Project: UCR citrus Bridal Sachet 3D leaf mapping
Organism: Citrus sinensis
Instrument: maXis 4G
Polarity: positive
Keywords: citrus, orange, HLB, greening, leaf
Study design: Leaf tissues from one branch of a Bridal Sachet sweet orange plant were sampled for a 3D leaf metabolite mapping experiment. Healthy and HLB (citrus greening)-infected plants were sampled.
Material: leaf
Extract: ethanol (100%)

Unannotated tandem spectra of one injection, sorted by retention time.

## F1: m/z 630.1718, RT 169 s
mz,intensity
87.0421,11
153.0185,15
177.0526,17
179.0336,27
207.0624,15
263.0541,12
301.0715,16
302.0717,12
303.0845,100
304.0878,29
345.0927,22
421.6507,11
424.9725,11
432.1915,14
449.1493,23
465.1347,71
476.1017,23
480.0264,12

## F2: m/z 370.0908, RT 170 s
mz,intensity
84.9620,14
98.9777,10
162.9809,13
174.0554,11
185.0112,13
208.0696,10
244.0631,13
261.0504,15
287.0459,10
301.0687,100
302.1516,14
304.0324,19
332.0183,11
333.0519,11
334.0768,11
334.6619,14
341.1328,16
370.0867,14

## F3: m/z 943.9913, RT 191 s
mz,intensity
137.0573,15
173.0911,12
223.0925,9
287.0416,9
309.0977,9
418.0896,10
426.8765,9
430.0125,9
457.1494,9
575.0530,9
600.8090,8
669.0784,10
699.7309,11
740.7612,10
797.3776,9
855.3192,12
940.9414,9
943.9982,100

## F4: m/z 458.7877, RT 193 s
mz,intensity
89.0604,100
133.0834,47
134.0850,18
155.0976,46
177.1114,98
178.1136,17
188.0884,18
199.1180,20
221.1470,33
243.1524,24
259.9826,16
265.1721,23
336.3461,16
374.8904,16
425.8610,16
450.2686,22
450.7862,24
458.7891,23

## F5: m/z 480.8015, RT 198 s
mz,intensity
89.0602,37
124.0786,16
131.0725,24
133.0867,79
155.1006,43
166.0903,42
177.1109,100
221.1370,28
232.1332,13
265.9577,14
287.1749,28
301.1051,17
301.1680,13
353.2169,35
424.0372,15
427.0221,14
453.0113,13
479.1291,13

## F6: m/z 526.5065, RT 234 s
mz,intensity
149.0114,9
163.1118,6
165.0961,6
167.0221,6
275.2040,14
278.2141,6
384.1783,8
385.9196,7
438.8864,5
439.0879,6
442.9684,5
453.4309,7
453.5020,5
479.9000,6
491.0173,6
498.4893,9
507.9867,7
526.5055,100

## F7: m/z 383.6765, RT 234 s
mz,intensity
123.0785,3
166.0930,4
170.0368,3
180.8851,3
217.0935,5
225.0155,3
242.0875,4
254.1166,4
275.1981,6
313.1490,6
343.9648,4
354.6728,3
361.1669,4
364.1504,5
374.6677,18
375.6676,4
375.7859,3
383.6731,100

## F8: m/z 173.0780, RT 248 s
mz,intensity
115.0374,10
145.0463,10
149.9376,9
150.0150,5
173.0781,100

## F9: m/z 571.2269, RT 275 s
mz,intensity
93.0691,5
117.0710,5
131.0025,6
147.0584,7
159.1176,13
160.1213,8
189.0387,5
231.0531,6
282.8374,6
320.9105,5
323.1741,33
324.1833,11
371.1465,6
440.9364,5
451.4853,5
526.5047,12
554.8783,6
571.2330,100

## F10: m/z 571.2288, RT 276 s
mz,intensity
117.0678,7
127.0400,6
147.0522,5
159.1169,21
160.1191,9
177.1281,9
178.1313,3
185.1113,4
186.0854,4
221.1319,4
259.0722,3
305.1733,5
323.1788,16
324.1754,4
522.8907,4
526.5062,9
531.4753,3
571.2285,100

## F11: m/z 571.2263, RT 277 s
mz,intensity
105.0637,6
117.0699,10
159.0260,9
236.9684,6
278.9846,6
323.1776,10
342.9014,6
348.9023,7
394.8678,8
403.3436,6
477.0362,6
497.0212,7
498.9765,7
526.5144,13
527.0110,7
527.2393,6
569.2764,18
571.2299,100

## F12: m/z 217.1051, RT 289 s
mz,intensity
139.0782,15
149.0160,8
175.0343,12
185.1174,5
193.0887,15
217.1036,100

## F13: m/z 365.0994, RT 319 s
mz,intensity
128.9467,8
164.9273,11
170.9079,6
226.8898,9
232.9286,5
234.9458,11
255.9969,7
282.1999,7
301.0811,8
323.0266,6
335.0641,6
365.1022,100

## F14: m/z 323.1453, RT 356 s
mz,intensity
135.0780,9
172.0899,13
179.9416,12
208.0325,6
234.0367,12
239.0446,8
246.9240,7
248.9948,7
263.0153,15
295.1113,7
299.0070,8
321.1440,7
321.2395,10
323.1460,100

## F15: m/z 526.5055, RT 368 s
mz,intensity
187.0751,7
226.9515,11
232.8939,9
258.0783,11
294.9592,13
302.9105,12
355.0172,10
386.9941,7
389.3731,8
405.3650,9
410.9756,10
437.0928,14
437.1937,100
438.1831,8
480.0020,9
489.9084,11
498.8974,8
526.5030,23

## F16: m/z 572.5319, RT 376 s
mz,intensity
85.0264,12
167.0216,12
238.9581,10
251.1952,13
274.9093,10
288.0565,11
293.0699,11
321.9248,13
344.8709,9
380.9442,14
430.8933,12
526.5119,100
526.7936,11
527.0125,45
527.5114,12
535.5059,16
559.3770,11
571.0303,15

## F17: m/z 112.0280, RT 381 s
mz,intensity
84.0151,20
88.9520,9
89.0013,11
93.0192,100
99.0241,20
107.0117,19
112.0290,42

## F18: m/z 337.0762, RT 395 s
mz,intensity
80.9457,6
145.1044,8
227.9765,10
241.0260,7
262.9989,16
268.9322,5
269.9975,8
272.9599,8
273.1823,5
280.9351,6
300.0753,5
314.9102,11
333.9561,8
335.1356,7
335.3914,8
337.0753,100

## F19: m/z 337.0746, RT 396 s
mz,intensity
154.8875,4
169.0192,9
195.1362,4
246.9970,5
247.1070,4
263.0062,3
263.0182,4
273.1859,4
281.0156,4
292.0872,6
299.0636,5
302.3014,4
307.0776,6
318.1830,6
324.9960,4
326.8828,4
332.2121,4
337.0732,100

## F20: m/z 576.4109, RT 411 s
mz,intensity
149.0147,12
177.1159,23
210.1215,11
230.1505,15
234.1997,9
238.1479,11
260.9541,9
278.2227,9
283.1747,9
293.0191,12
435.0461,10
463.0574,9
463.7162,9
545.9668,14
553.5045,12
559.3835,48
560.3871,9
576.4104,100

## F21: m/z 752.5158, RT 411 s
mz,intensity
89.0612,31
133.0876,17
157.0443,21
170.9498,15
171.0611,19
185.0415,27
193.0923,15
209.1056,23
277.2114,23
289.1385,16
305.2318,15
378.9212,17
414.8755,22
485.0347,17
556.8079,15
629.4073,16
735.4921,21
752.5114,100

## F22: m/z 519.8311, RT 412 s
mz,intensity
89.0595,34
133.0870,100
144.0760,25
177.1122,32
188.1046,35
210.1126,24
221.1385,33
232.1309,28
243.1510,52
265.1694,21
305.1574,28
337.2222,29
348.7258,24
353.2196,21
481.2680,23
498.5030,28
509.0388,22
511.3174,54

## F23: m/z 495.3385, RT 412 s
mz,intensity
89.0626,13
133.0882,29
144.0774,26
147.0819,15
177.1112,26
188.1038,12
188.1233,12
210.1171,14
232.1340,12
252.1746,11
322.2489,11
328.2117,11
344.2228,13
348.7395,16
378.8705,12
422.2461,11
478.8094,16
493.3181,100

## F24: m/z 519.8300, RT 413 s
mz,intensity
89.0598,100
133.0851,100
155.0988,32
166.0881,36
177.1146,93
199.1289,37
210.1185,42
221.1373,40
232.1333,72
254.1454,45
305.1588,31
327.2084,27
348.2290,42
349.1841,27
437.2335,55
481.2592,29
511.3125,30
511.8221,69

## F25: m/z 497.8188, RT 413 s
mz,intensity
89.0590,60
133.0851,69
147.0772,47
166.0921,33
177.1098,100
188.1041,30
199.0927,22
210.1225,33
232.1283,21
259.2092,29
296.2015,18
348.7222,22
437.2380,22
465.2517,19
478.3078,20
481.2632,39
489.8006,28
496.2378,23

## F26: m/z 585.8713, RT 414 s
mz,intensity
89.0596,66
133.0843,100
177.1109,42
199.1245,25
221.1371,48
243.1534,37
254.1400,50
276.1519,42
481.2779,23
525.2971,31
574.8788,34
575.3788,46
577.3491,47
577.8690,41
583.3132,27
583.3798,26
583.8951,27
585.8776,61

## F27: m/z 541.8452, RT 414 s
mz,intensity
89.0613,100
133.0844,72
155.1014,51
175.0982,30
177.1145,80
188.1016,52
199.1268,63
210.1100,39
230.1516,31
232.1340,86
254.1429,37
265.1690,38
276.1565,34
277.0940,31
298.1667,29
437.9158,42
513.3406,28
539.8973,33

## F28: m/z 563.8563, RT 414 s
mz,intensity
89.0620,100
133.0870,91
148.0816,16
164.1019,21
175.0972,41
177.1064,24
221.1388,33
254.1385,19
265.1647,16
274.1769,16
298.1675,30
349.1807,18
393.2081,29
437.2464,17
442.8873,15
553.3690,34
561.3804,18
563.8622,63

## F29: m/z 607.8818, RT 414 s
mz,intensity
89.0612,43
133.0843,45
155.0992,22
177.1186,33
188.1073,21
199.1285,23
219.1212,32
221.1419,100
232.1261,36
243.1505,22
276.1523,24
298.1667,20
393.1976,20
415.2501,21
599.8762,22
605.3998,21
605.9049,22
607.8877,21

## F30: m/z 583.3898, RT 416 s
mz,intensity
89.0591,11
133.0887,12
178.1213,16
210.1221,12
255.0366,9
256.1183,11
262.1137,11
274.1808,10
458.4047,12
467.0839,14
502.0049,11
505.5187,10
551.0308,14
562.7794,13
569.3030,10
581.2990,17
581.3635,100
583.3872,24

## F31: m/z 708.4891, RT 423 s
mz,intensity
177.1124,10
223.9298,10
232.0975,15
233.1920,25
274.9141,10
277.2171,8
300.9197,9
310.8494,11
338.8694,8
347.0255,15
387.4667,15
471.8037,8
554.5128,13
564.8588,9
569.7787,9
691.4729,9
692.4581,17
708.4914,100

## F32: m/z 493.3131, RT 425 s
mz,intensity
147.0831,11
199.1268,10
201.0124,10
215.0893,9
235.0173,11
283.6935,18
306.8999,11
335.0111,10
341.0181,7
344.9791,8
365.9439,10
371.8878,14
377.2835,12
444.9366,11
457.1563,10
468.1181,10
490.3701,8
493.3130,100

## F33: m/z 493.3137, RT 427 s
mz,intensity
221.1687,15
283.1841,9
317.0270,10
321.2354,8
341.8833,13
362.9391,21
383.9135,7
406.8441,8
409.1677,11
424.9394,8
431.8117,9
435.0711,12
436.0695,11
438.8799,15
452.3820,9
452.8131,8
467.0383,16
493.3076,100

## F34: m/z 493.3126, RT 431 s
mz,intensity
89.0616,11
188.0662,6
233.0645,5
234.9025,5
266.9701,6
282.9321,6
334.9481,7
377.1523,6
381.9048,6
391.8992,7
396.0109,14
398.0228,4
407.0843,8
423.2357,8
424.9445,7
441.7881,7
463.0752,5
493.3175,100

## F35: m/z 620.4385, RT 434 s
mz,intensity
89.0417,13
122.0669,20
147.0020,17
149.1013,12
188.1044,14
233.1895,43
277.2064,25
300.9179,15
301.9218,15
330.9313,14
354.9026,17
491.2782,13
542.8314,12
603.4084,45
608.8368,16
610.0283,12
618.4467,11
620.4425,100

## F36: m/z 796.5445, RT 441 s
mz,intensity
131.0279,10
131.0691,11
133.0882,16
233.1994,21
248.8839,13
271.0330,11
277.2111,11
348.1598,8
365.2183,8
435.1932,10
606.1700,11
625.4011,12
677.3251,15
687.0372,9
743.3303,10
779.5240,10
780.5765,10
796.5491,100

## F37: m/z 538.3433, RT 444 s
mz,intensity
130.0210,8
158.9921,12
192.9213,9
245.7626,8
296.9114,7
343.0157,8
376.8741,14
403.4132,16
411.0614,9
425.2010,8
439.0399,8
481.2639,8
507.4909,24
509.8066,9
518.3511,10
525.3287,9
536.3345,8
538.3421,100

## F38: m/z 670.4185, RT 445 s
mz,intensity
147.0782,6
155.1061,7
171.0673,9
200.1211,7
219.0510,7
243.1117,9
262.0974,9
287.1198,7
315.1766,6
335.8802,8
381.9023,7
410.8297,6
430.3182,6
541.7966,6
579.3056,7
666.4740,8
667.4744,16
670.4250,100

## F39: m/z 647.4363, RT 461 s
mz,intensity
87.0449,18
89.0620,32
121.0650,14
122.0679,8
131.0689,15
133.0851,67
161.0757,9
167.1087,11
177.1118,55
221.1411,14
233.1907,35
265.1634,17
277.2217,29
278.2160,13
353.2154,7
535.3103,13
603.4039,11
647.4413,100

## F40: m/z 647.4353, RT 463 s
mz,intensity
89.0574,32
133.0865,21
147.0814,13
163.0745,12
165.0919,25
175.0907,22
177.1129,51
221.1384,22
233.1923,55
235.1375,18
255.0449,13
274.8377,13
277.2085,41
278.2235,22
309.1950,22
321.2413,40
535.3395,12
647.4420,100

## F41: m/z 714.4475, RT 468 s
mz,intensity
171.0644,3
188.0607,2
233.1648,2
257.1480,2
259.1171,4
259.1534,2
271.1517,3
337.1627,2
368.8011,2
391.1968,3
402.7941,2
419.2348,2
479.2449,2
497.8471,2
507.2762,2
642.3557,2
711.5020,3
714.4493,100

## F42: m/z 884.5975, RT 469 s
mz,intensity
121.0619,8
133.0850,12
134.0886,6
135.0849,6
147.0861,9
177.1229,6
216.9224,6
233.1888,18
275.1997,6
277.2170,18
321.2391,7
335.9082,6
434.2563,7
447.0158,7
519.0380,8
867.5851,7
882.5697,7
884.5967,100

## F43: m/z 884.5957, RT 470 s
mz,intensity
96.9155,4
104.0592,4
121.0653,4
133.0857,10
164.8219,3
177.1159,5
191.1260,5
233.1890,9
254.1492,4
331.1800,4
353.2193,4
548.8586,4
628.9786,3
639.3563,4
832.1163,4
867.5854,9
868.5838,5
884.5991,100

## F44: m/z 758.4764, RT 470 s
mz,intensity
133.0849,3
199.0926,2
234.1944,3
236.1974,3
243.1179,2
257.1317,2
263.1320,2
277.2194,3
331.1724,4
419.2236,2
523.2670,2
524.2889,3
675.2695,2
685.3888,3
754.5194,6
755.5412,4
755.5566,4
758.4759,100

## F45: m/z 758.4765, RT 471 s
mz,intensity
134.0878,2
155.0677,4
170.0929,2
177.1100,3
199.0924,4
216.0999,3
243.1214,5
259.1163,2
290.1564,2
347.1685,3
419.2312,3
420.2248,3
523.1866,2
524.2336,2
614.8757,2
754.5253,8
755.5237,4
758.4756,100

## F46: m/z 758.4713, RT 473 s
mz,intensity
133.0802,2
177.1105,2
245.1010,2
246.1075,2
251.1011,2
306.1429,2
502.9238,2
516.3512,2
522.9601,2
523.2656,5
624.2508,2
645.3302,2
669.4001,2
692.8104,2
721.0356,2
754.5204,5
755.5093,3
758.4722,100

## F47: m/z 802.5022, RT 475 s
mz,intensity
142.9437,5
216.0941,4
232.0898,4
271.1566,9
277.1986,4
419.2328,7
419.8154,3
480.2744,4
562.7274,4
639.0417,3
716.8395,4
760.7331,3
781.5170,3
784.1153,4
798.5496,21
798.8015,5
799.5674,9
802.5011,100

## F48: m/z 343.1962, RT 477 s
mz,intensity
135.0843,89
162.0058,81
167.0225,35
181.0413,51
233.0676,62
277.0976,76
279.0706,46
283.0504,51
299.0822,68
304.1753,46
310.6659,84
321.1849,57
326.0423,68
327.2138,100
341.1638,46

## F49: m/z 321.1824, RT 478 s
mz,intensity
149.0128,5
161.0666,6
169.1078,12
182.0655,8
192.8968,5
196.0831,15
251.0831,7
277.0873,5
283.0757,9
302.9728,16
319.2955,6
321.1839,100

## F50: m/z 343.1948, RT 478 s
mz,intensity
147.0402,11
167.0181,9
194.9380,7
195.9033,10
221.0551,11
277.0825,6
283.1716,4
300.9241,5
304.1091,6
327.2022,14
340.6741,15
343.1949,100

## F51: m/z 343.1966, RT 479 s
mz,intensity
132.9936,8
251.0879,11
253.0390,6
271.0474,10
277.1089,8
288.9527,12
300.0810,15
307.1637,7
320.0158,9
321.1161,7
323.0247,13
338.8730,7
341.1942,6
343.1980,100

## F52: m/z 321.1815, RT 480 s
mz,intensity
97.0627,14
134.0407,17
135.1187,9
163.0296,10
174.0711,5
189.0438,6
190.9884,10
221.0610,6
251.0838,7
261.1044,10
280.1924,10
284.9288,10
303.1475,11
319.1347,8
321.1789,100

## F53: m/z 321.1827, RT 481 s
mz,intensity
161.0666,10
191.0336,10
200.8858,6
221.9970,7
225.1122,11
233.0649,11
284.9850,13
285.1162,10
299.1709,6
303.0966,10
303.1414,15
318.2221,7
319.1117,10
321.1839,100

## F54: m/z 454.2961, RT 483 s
mz,intensity
121.0531,34
121.0670,40
122.0688,36
165.0003,28
165.0915,39
171.1159,29
188.1036,28
190.1189,45
209.1160,29
254.1474,30
276.1504,69
284.1745,39
389.7118,35
391.0907,29
409.1598,34
451.2964,100
451.6509,42
452.0281,35

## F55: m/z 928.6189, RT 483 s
mz,intensity
89.0683,11
200.9156,14
219.0896,12
235.1466,13
243.1215,13
277.2415,11
320.9302,11
345.9495,17
650.7921,11
733.4924,11
751.1714,11
776.2307,11
777.1646,13
801.5137,14
861.1447,16
911.5826,15
924.0050,11
928.6141,100

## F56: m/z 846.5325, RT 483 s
mz,intensity
90.9768,6
123.0694,5
179.0703,6
235.1757,5
243.1235,7
262.0998,5
408.9049,5
419.2238,8
480.4481,5
595.3197,6
699.3998,7
733.1696,5
808.0001,9
808.7471,7
842.5764,10
843.5150,5
843.5856,6
846.5281,100

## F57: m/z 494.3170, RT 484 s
mz,intensity
119.0551,3
121.0475,3
133.0857,6
200.0995,3
218.0988,3
233.0622,3
233.1886,5
289.0353,3
334.8436,3
361.2064,3
381.1913,3
382.1961,4
422.2207,2
439.7815,2
469.3714,2
487.2079,2
489.2975,2
494.3164,100

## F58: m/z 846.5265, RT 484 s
mz,intensity
99.0422,6
121.0627,6
167.0912,7
193.8862,6
232.1751,8
256.9586,6
277.2166,6
303.1401,9
410.3226,6
463.2486,9
508.2883,7
725.4299,7
794.9973,8
807.9948,14
809.0142,11
842.5595,18
843.4521,8
846.5273,100

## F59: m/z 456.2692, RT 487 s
mz,intensity
89.0549,17
149.0142,13
167.0233,10
177.0199,11
233.1890,11
305.2278,13
326.2199,11
375.2021,13
401.1621,10
409.2412,10
423.0533,10
437.2072,10
441.3258,15
445.7734,10
452.2341,11
453.2595,23
453.7752,29
456.2691,100

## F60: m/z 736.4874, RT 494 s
mz,intensity
89.0585,26
106.0760,6
121.0649,7
133.0860,17
135.0824,8
149.0972,9
177.1060,9
210.0493,6
233.1900,18
259.1977,8
266.1626,8
277.2152,26
321.2379,6
485.2866,6
531.6556,6
624.3702,6
669.4139,6
736.4808,100

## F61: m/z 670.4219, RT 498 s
mz,intensity
135.0934,2
171.0617,5
174.0492,3
199.0904,4
200.1030,2
233.1935,2
243.1232,5
271.1463,2
305.2544,3
315.1776,4
331.1697,3
347.1709,3
435.2271,4
651.4758,2
667.3896,3
667.4695,3
667.9624,2
670.4195,100

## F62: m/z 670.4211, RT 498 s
mz,intensity
133.1022,2
155.0704,3
199.0951,3
205.1010,2
232.0907,5
243.0666,3
271.1539,2
316.9699,3
347.1710,2
359.2070,3
420.2640,2
611.3517,3
666.4675,4
667.3636,3
667.4105,3
667.4672,4
668.4549,2
670.4183,100

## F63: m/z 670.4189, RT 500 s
mz,intensity
171.0677,2
188.9612,3
199.0973,4
210.0994,2
230.0887,2
234.1980,2
257.1353,2
347.1652,3
420.2242,4
452.8779,2
572.8629,3
622.1039,2
666.4782,3
667.3881,2
667.4515,4
667.4976,3
667.8411,2
670.4220,100

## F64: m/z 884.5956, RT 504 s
mz,intensity
89.0531,9
93.0602,5
133.0841,13
165.0899,5
178.1154,6
207.0094,6
227.1217,6
233.1879,24
234.1921,7
240.9116,5
277.2173,24
418.7971,8
426.8478,6
450.1562,5
728.6265,7
820.6640,11
881.5079,6
884.5989,100

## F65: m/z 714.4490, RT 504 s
mz,intensity
127.0365,3
188.0638,3
213.1113,3
233.1929,5
234.2070,3
291.1715,3
306.1235,3
315.1739,6
375.1915,5
420.2548,3
437.1088,3
465.2662,3
696.9220,3
710.4833,3
711.4996,7
712.4303,3
712.5386,3
714.4474,100

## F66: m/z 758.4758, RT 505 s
mz,intensity
89.0554,4
92.9450,3
135.0838,3
147.0825,3
150.0914,3
171.0645,5
177.1390,3
215.0877,4
279.2216,3
321.1491,3
332.2124,3
539.3937,3
613.3104,3
685.3660,4
754.5234,7
755.5122,6
756.5317,5
758.4732,100

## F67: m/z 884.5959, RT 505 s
mz,intensity
89.0588,16
133.0833,11
177.1102,8
186.0993,8
233.1858,17
236.9146,16
277.2168,27
309.1917,10
321.2665,11
392.8562,11
410.8875,8
479.2468,16
507.7230,13
707.2229,9
767.8030,9
867.5731,22
882.5980,9
884.5876,100

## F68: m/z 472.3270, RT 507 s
mz,intensity
89.0607,36
105.0424,14
121.0602,16
133.0856,54
165.0905,51
177.1100,16
210.1183,15
233.1945,41
265.1622,18
277.2133,21
315.1818,60
322.2342,19
326.2096,14
359.2076,60
360.2089,15
427.3134,31
469.3947,14
472.3328,100

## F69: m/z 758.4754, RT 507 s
mz,intensity
172.0652,3
192.0589,3
199.0923,6
216.0889,5
227.1337,5
233.1806,3
243.1280,3
253.0637,3
261.2123,4
287.1525,5
347.1633,5
375.1961,4
523.2683,5
606.8135,3
708.6508,3
754.5240,4
755.5139,4
758.4747,100

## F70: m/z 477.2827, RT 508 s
mz,intensity
89.0641,13
133.0927,6
207.0543,6
232.1334,7
234.1851,5
298.1053,6
331.1668,8
344.8759,6
345.6944,6
411.7332,7
412.2250,7
418.2040,5
459.2774,5
467.3220,8
474.3518,8
475.2639,8
475.7705,10
477.2814,100

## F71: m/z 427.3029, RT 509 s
mz,intensity
89.0618,17
93.0614,12
121.0619,26
121.0803,12
133.0790,34
147.9351,20
165.0878,14
198.0410,13
233.1875,16
271.1576,17
281.1436,16
288.9401,13
299.1419,41
300.1493,17
315.1809,100
317.1899,20
368.9181,13
427.3087,67

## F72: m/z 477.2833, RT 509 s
mz,intensity
89.0482,7
90.0643,9
133.0863,15
147.0812,13
167.1087,7
185.0535,11
210.1258,9
260.1702,14
265.1676,7
275.9209,7
326.7249,8
364.1519,9
394.2093,8
411.2293,12
429.3057,8
474.3419,15
475.2743,15
477.2845,100

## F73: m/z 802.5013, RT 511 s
mz,intensity
135.0852,4
155.0664,6
199.1042,5
250.0772,4
253.9303,4
271.1590,4
287.1583,4
331.1757,4
347.1719,4
463.2525,4
512.5149,4
596.3890,5
646.0828,4
672.6047,4
798.5569,11
799.5220,4
799.5570,5
802.5028,100

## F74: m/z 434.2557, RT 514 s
mz,intensity
90.9755,7
133.0852,16
138.0376,10
165.0755,9
226.1262,10
251.1959,7
260.1660,7
271.1486,9
309.1421,10
326.8753,8
349.2314,7
351.0526,8
358.9131,13
369.1849,7
415.2540,11
431.7377,21
432.2551,12
434.2551,100
